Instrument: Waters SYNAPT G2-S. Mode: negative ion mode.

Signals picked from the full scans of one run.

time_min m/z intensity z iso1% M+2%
0.12 443.826 9.7e2 - - -
0.12 784.630 3.5e2 - - -
0.14 166.908 7.8e2 - - -
0.14 174.876 4.8e2 - - -
0.14 553.717 3.7e2 - - -
0.14 418.843 3.5e2 - - -
0.14 216.869 3.2e2 - - -
0.16 324.852 4.9e2 - - -
0.16 371.844 3.5e2 - - -
0.16 181.974 3.3e2 - - -
0.16 281.853 2.7e2 - - -
0.16 391.883 2.4e2 - - -
0.17 597.719 8.9e2 - - -
0.17 295.902 5.3e2 - - -
0.17 424.812 5.2e2 - - -
0.17 463.815 5.0e2 - - -
0.17 237.924 4.8e2 - - -
0.17 324.844 4.7e2 - - -
0.17 538.745 3.9e2 - - -
0.17 346.886 3.6e2 - - -
0.17 427.784 3.1e2 - - -
0.17 459.733 3.0e2 - - -
0.17 168.887 2.9e2 - - -
0.19 484.781 5.7e2 - - -
0.19 557.681 3.5e2 - - -
0.19 634.747 1.8e2 - - -
0.21 570.706 9.6e2 - - -
0.21 395.782 5.3e2 - - -
0.21 310.852 5.1e2 - - -
0.21 338.836 4.6e2 - - -
0.21 350.830 3.8e2 - - -
0.21 294.822 3.1e2 - - -
0.21 470.783 3.0e2 - - -
0.21 148.898 3.0e2 - - -
0.21 654.677 2.9e2 - - -
0.21 537.711 2.8e2 - - -
0.21 298.821 2.7e2 - - -
0.23 339.826 1.1e3 - - -
0.23 231.928 5.1e2 - - -
0.23 165.901 4.9e2 - - -
0.23 100.952 4.7e2 - - -
0.23 341.831 4.3e2 - - -
0.23 385.828 3.4e2 - - -
0.23 455.799 2.5e2 - - -
0.23 151.921 2.4e2 - - -
0.24 278.848 9.7e2 - - -
0.24 480.804 4.0e2 - - -
0.24 391.783 3.0e2 - - -
0.24 521.795 2.9e2 - - -
0.24 490.752 2.7e2 - - -
0.24 396.786 2.6e2 - - -
0.24 409.791 2.5e2 - - -
0.24 388.870 2.4e2 - - -
0.26 339.199 4.9e2 - - -
0.26 334.879 3.5e2 - - -
0.26 739.630 3.4e2 - - -
0.26 333.856 3.4e2 - - -
0.26 318.892 3.3e2 - - -
0.26 461.784 2.5e2 - - -
0.26 644.717 2.4e2 - - -
0.28 456.755 5.8e2 - - -
0.28 296.815 4.8e2 - - -
0.28 597.711 4.7e2 - - -
0.28 583.749 4.4e2 - - -
0.28 162.891 4.1e2 - - -
0.28 527.725 3.5e2 - - -
0.28 164.893 2.2e2 - - -
0.29 304.853 5.6e2 - - -
0.29 481.789 4.1e2 - - -
0.29 425.786 3.5e2 - - -
0.29 118.991 3.4e2 - - -
0.29 339.838 3.2e2 - - -
0.29 487.765 2.9e2 - - -
0.29 159.891 1.9e2 - - -
0.31 342.809 6.9e2 - - -
0.31 180.922 4.7e2 - - -
0.31 424.820 4.6e2 - - -
0.31 606.728 2.8e2 - - -
0.31 233.944 2.4e2 - - -
0.33 406.788 5.3e2 - - -
0.33 387.809 3.9e2 - - -
0.33 459.771 2.3e2 - - -
0.37 163.885 6.4e2 - - -
0.39 350.741 7.9e2 - - -
0.39 96.926 7.8e2 - - -
0.39 408.685 6.4e2 - - -
0.39 494.625 5.0e2 - - -
0.39 283.168 3.8e2 - - -
0.39 304.766 2.9e2 - - -
0.41 134.941 1.0e3 - - -
0.41 342.702 8.8e2 - - -
0.41 278.760 8.4e2 - - -
0.41 294.729 6.7e2 - - -
0.41 556.542 5.6e2 - - -
0.41 241.815 5.2e2 - - -
0.41 537.565 4.6e2 - - -
0.41 496.618 4.5e2 - - -
0.41 182.859 4.0e2 - - -
0.41 179.875 2.9e2 - - -
0.43 323.791 6.7e2 - - -
0.43 297.726 6.4e2 - - -
0.43 261.762 4.7e2 - - -
0.43 152.926 3.9e2 - - -
0.43 326.791 3.9e2 - - -
0.43 357.712 3.8e2 - - -
0.43 183.850 3.6e2 - - -
0.43 295.806 3.2e2 - - -
0.43 206.846 3.2e2 - - -
0.43 190.808 2.3e2 - - -
0.44 217.787 1.2e3 - - -
0.44 191.869 6.6e2 - - -
0.44 459.588 4.9e2 - - -
0.44 291.784 4.8e2 - - -
0.44 566.577 4.1e2 - - -
0.44 456.602 4.1e2 - - -
0.44 566.531 3.8e2 - - -
0.44 211.836 3.4e2 - - -
0.44 207.849 3.3e2 - - -
0.44 165.847 3.2e2 - - -
0.44 162.878 2.9e2 - - -
0.44 634.541 2.7e2 - - -
0.44 209.856 2.6e2 - - -
0.44 435.675 2.3e2 - - -
0.44 176.799 2.2e2 - - -
0.46 87.895 7.1e2 - - -
0.46 311.727 5.9e2 - - -
0.46 357.719 4.8e2 - - -
0.46 656.496 3.8e2 - - -
0.46 500.617 3.5e2 - - -
0.46 154.894 3.1e2 - - -
0.46 527.549 2.7e2 - - -
0.48 256.869 7.4e2 - - -
0.48 443.609 4.6e2 - - -
0.48 326.744 3.4e2 - - -
0.48 215.794 3.0e2 - - -
0.49 152.853 9.1e2 - - -
0.49 241.801 6.6e2 - - -
0.49 356.708 5.5e2 - - -
0.49 156.841 3.4e2 - - -
0.49 469.630 2.5e2 - - -
0.49 164.839 2.1e2 - - -
0.49 191.879 2.1e2 - - -
0.51 198.869 7.0e2 - - -
0.51 210.878 5.3e2 - - -
0.51 505.632 4.1e2 - - -
0.51 189.800 4.0e2 - - -
0.51 379.692 3.1e2 - - -
0.53 152.843 1.1e3 - - -
0.53 342.709 7.2e2 - - -
0.53 166.853 5.8e2 - - -
0.53 168.833 4.7e2 - - -
0.53 492.583 4.6e2 - - -
0.53 485.597 3.8e2 - - -
0.53 304.759 3.7e2 - - -
0.53 459.600 3.4e2 - - -
0.53 341.701 3.3e2 - - -
0.53 324.753 3.3e2 - - -
0.53 670.441 3.1e2 - - -
0.53 395.648 2.7e2 - - -
0.53 527.561 2.7e2 - - -
0.53 376.720 2.6e2 - - -
0.55 437.667 1.0e3 - - -
0.55 364.680 9.3e2 - - -
0.55 334.766 7.5e2 - - -
0.55 480.626 6.6e2 - - -
0.55 474.618 6.3e2 - - -
0.55 496.627 5.9e2 - - -
0.55 398.697 5.5e2 - - -
0.55 306.764 4.3e2 - - -
0.55 480.646 4.0e2 - - -
0.55 534.622 3.9e2 - - -
0.55 279.764 3.3e2 - - -
0.55 255.146 3.2e2 - - -
0.55 452.635 3.2e2 - - -
0.55 174.818 3.1e2 - - -
0.55 416.654 2.9e2 - - -
0.55 363.667 2.2e2 - - -
0.56 180.838 1.1e3 - - -
0.56 486.603 1.1e3 - - -
0.56 326.720 9.7e2 - - -
0.56 538.565 9.5e2 - - -
0.56 482.648 8.2e2 - - -
0.56 292.771 8.1e2 - - -
0.56 478.618 8.1e2 - - -
0.56 457.626 8.0e2 - - -
0.56 406.657 7.8e2 - - -
0.56 408.682 7.6e2 - - -
0.56 136.863 6.9e2 - - -
0.56 264.781 6.6e2 - - -
0.56 421.696 6.5e2 - - -
0.56 421.652 6.3e2 - - -
0.56 144.910 6.1e2 - - -
0.56 306.757 6.1e2 - - -
0.56 483.625 6.1e2 - - -
0.56 499.619 6.0e2 - - -
0.56 187.865 5.6e2 - - -
0.56 468.661 4.9e2 - - -
0.56 212.844 4.7e2 - - -
0.56 342.720 4.6e2 - - -
0.56 261.784 4.5e2 - - -
0.56 557.499 4.3e2 - - -
0.56 669.484 3.7e2 - - -
0.56 442.600 3.6e2 - - -
0.56 492.620 3.3e2 - - -
0.56 424.658 3.1e2 - - -
0.58 144.893 1.1e3 - - -
0.58 583.550 8.6e2 - - -
0.58 276.803 8.0e2 - - -
0.58 344.746 5.3e2 - - -
0.58 159.924 4.6e2 - - -
0.58 275.813 4.3e2 - - -
0.58 638.488 4.2e2 - - -
0.58 145.893 4.1e2 - - -
0.58 100.919 3.9e2 - - -
0.58 207.848 3.7e2 - - -
0.60 388.745 9.3e2 - - -
0.61 393.761 1.2e3 - - -
0.61 198.856 1.0e3 - - -
0.61 226.889 9.3e2 - - -
0.61 189.867 7.2e2 - - -
0.61 257.832 6.2e2 - - -
0.61 332.749 5.7e2 - - -
0.61 233.852 5.6e2 - - -
0.61 160.922 4.1e2 - - -
0.61 184.858 3.4e2 - - -
0.61 200.851 3.4e2 - - -
0.63 324.797 1.2e3 - - -
0.63 740.600 1.1e3 - - -
0.63 569.657 1.0e3 - - -
0.63 464.721 9.2e2 - - -
0.63 715.543 9.0e2 - - -
0.63 398.754 8.7e2 - - -
0.63 488.662 7.8e2 - - -
0.63 339.797 7.8e2 - - -
0.63 674.602 7.0e2 - - -
0.63 218.909 6.9e2 - - -
0.63 406.743 5.9e2 - - -
0.63 330.788 5.4e2 - - -
0.63 624.597 5.3e2 - - -
0.63 194.857 4.8e2 - - -
0.63 674.574 4.8e2 - - -
0.65 579.610 1.1e3 - - -
0.65 322.797 8.6e2 - - -
0.65 428.816 8.0e2 - - -
0.65 186.866 7.3e2 - - -
0.65 256.833 5.8e2 - - -
0.65 231.853 5.5e2 - - -
0.73 379.035 1.2e3 - - -
0.73 186.849 8.0e2 - - -
0.73 305.878 3.8e2 - - -
0.73 168.811 3.3e2 - - -
0.75 184.853 1.0e3 - - -
0.75 144.850 7.1e2 - - -
0.75 170.973 6.7e2 - - -
0.75 146.847 6.6e2 - - -
0.75 200.779 5.8e2 - - -
0.75 203.772 5.7e2 - - -
0.75 267.705 5.2e2 - - -
0.75 124.874 5.1e2 - - -
0.75 203.818 4.1e2 - - -
0.75 231.848 4.1e2 - - -
0.75 229.873 3.0e2 - - -
0.76 157.842 1.0e3 - - -
0.76 191.834 9.5e2 - - -
0.76 128.018 8.2e2 - - -
0.76 348.622 8.2e2 - - -
0.76 196.918 7.6e2 - - -
0.76 441.606 5.8e2 - - -
0.76 188.828 5.4e2 - - -
0.76 443.603 5.2e2 - - -
0.76 223.792 4.1e2 - - -
0.76 189.844 3.9e2 - - -
0.76 241.761 3.9e2 - - -
0.76 181.812 3.4e2 - - -
0.76 421.012 3.0e2 - - -
0.76 290.670 2.6e2 - - -
0.76 439.611 2.5e2 - - -
0.76 170.922 2.3e2 - - -
0.78 128.860 1.1e3 - - -
0.78 220.825 9.7e2 - - -
0.78 196.785 7.9e2 - - -
0.78 163.817 6.9e2 - - -
0.78 177.821 6.7e2 - - -
0.78 288.675 5.4e2 - - -
0.78 129.850 5.3e2 - - -
0.78 312.696 4.8e2 - - -
0.78 344.629 4.7e2 - - -
0.78 314.694 4.5e2 - - -
0.78 304.667 3.3e2 - - -
0.78 156.874 3.2e2 - - -
0.78 253.874 2.7e2 - - -
0.78 221.796 2.2e2 - - -
0.78 142.856 2.0e2 - - -
0.80 186.831 9.9e2 - - -
0.80 159.837 8.3e2 - - -
0.80 193.831 8.3e2 - - -
0.80 346.626 7.4e2 - - -
0.80 165.821 6.7e2 - - -
0.80 289.757 5.4e2 - - -
0.80 416.552 4.7e2 - - -
0.80 217.902 4.0e2 - - -
0.80 134.876 3.5e2 - - -
0.80 61.980 2.9e2 - - -
0.80 308.728 2.8e2 - - -
0.80 120.883 2.6e2 - - -
0.80 136.873 2.1e2 - - -
0.81 198.782 9.4e2 - - -
0.81 161.820 7.8e2 - - -
0.81 186.840 6.6e2 - - -
0.81 159.839 5.4e2 - - -
0.81 418.552 5.4e2 - - -
0.81 427.052 4.6e2 - - -
0.81 306.750 4.1e2 - - -
0.81 253.826 3.9e2 - - -
0.81 269.701 3.8e2 - - -
0.81 123.861 3.5e2 - - -
0.81 110.960 3.4e2 - - -
0.81 271.699 2.3e2 - - -
0.83 255.054 1.2e3 - - -
0.83 304.753 6.3e2 - - -
0.83 283.227 4.1e2 - - -
0.83 222.800 3.7e2 - - -
0.83 211.803 3.3e2 - - -
0.83 227.866 3.0e2 - - -
0.83 176.813 1.7e2 - - -
0.85 189.832 1.2e3 - - -
0.85 277.733 6.8e2 - - -
0.85 279.729 5.5e2 - - -
0.85 314.776 4.0e2 - - -
0.85 180.994 3.7e2 - - -
0.85 154.879 3.6e2 - - -
0.85 161.854 3.4e2 - - -
0.85 159.858 3.3e2 - - -
0.85 135.884 3.0e2 - - -
0.85 171.854 2.7e2 - - -
0.85 316.774 2.3e2 - - -
0.85 242.769 1.9e2 - - -
0.87 221.813 1.1e3 - - -
0.87 172.844 8.2e2 - - -
0.87 289.758 7.0e2 - - -
0.87 181.874 6.4e2 - - -
0.87 324.806 6.3e2 - - -
0.87 316.760 5.7e2 - - -
0.87 168.926 5.3e2 - - -
0.87 259.782 4.3e2 - - -
0.87 214.851 3.7e2 - - -
0.87 136.914 2.3e2 - - -
0.87 202.860 2.0e2 - - -
0.88 287.761 8.2e2 - - -
0.88 138.887 6.3e2 - - -
0.88 291.842 4.3e2 - - -
0.88 511.674 3.8e2 - - -
0.88 332.753 3.5e2 - - -
0.88 433.675 3.5e2 - - -
0.88 300.792 3.3e2 - - -
0.88 488.693 2.7e2 - - -
0.88 312.132 2.5e2 - - -
0.90 170.848 1.2e3 - - -
0.90 217.837 1.2e3 - - -
0.90 225.867 1.1e3 - - -
0.90 443.699 1.1e3 - - -
0.90 299.785 8.1e2 1 22 -
0.90 194.878 8.0e2 - - -
0.90 123.885 4.3e2 - - -
0.90 312.813 3.5e2 - - -
0.90 544.622 3.3e2 - - -
0.90 294.795 3.0e2 - - -
0.90 207.891 2.7e2 - - -
0.90 324.791 2.1e2 - - -
0.92 310.818 1.1e3 - - -
0.92 182.873 8.3e2 - - -
0.92 337.817 5.3e2 - - -
0.92 191.908 5.3e2 - - -
0.92 198.909 5.1e2 - - -
0.92 326.806 3.7e2 - - -
0.92 197.875 3.2e2 - - -
0.92 459.686 3.0e2 - - -
0.92 339.781 2.6e2 - - -
0.92 445.695 2.5e2 - - -
0.92 478.714 2.5e2 - - -
0.92 281.819 2.1e2 - - -
0.93 144.939 4.5e2 - - -
0.93 195.879 4.0e2 - - -
0.93 456.729 4.0e2 - - -
0.93 99.912 2.9e2 - - -
0.93 197.865 2.8e2 - - -
0.93 304.872 2.6e2 - - -
0.93 231.839 2.5e2 - - -
0.93 466.688 2.4e2 - - -
0.93 164.874 1.7e2 - - -
0.95 103.906 1.1e3 - - -
0.95 342.780 8.5e2 - - -
0.95 498.719 7.8e2 - - -
0.95 330.764 5.3e2 - - -
0.95 328.788 5.1e2 - - -
0.95 398.708 4.9e2 - - -
0.95 252.795 4.6e2 - - -
0.95 227.862 3.8e2 - - -
0.95 353.809 3.7e2 - - -
0.95 474.721 3.4e2 - - -
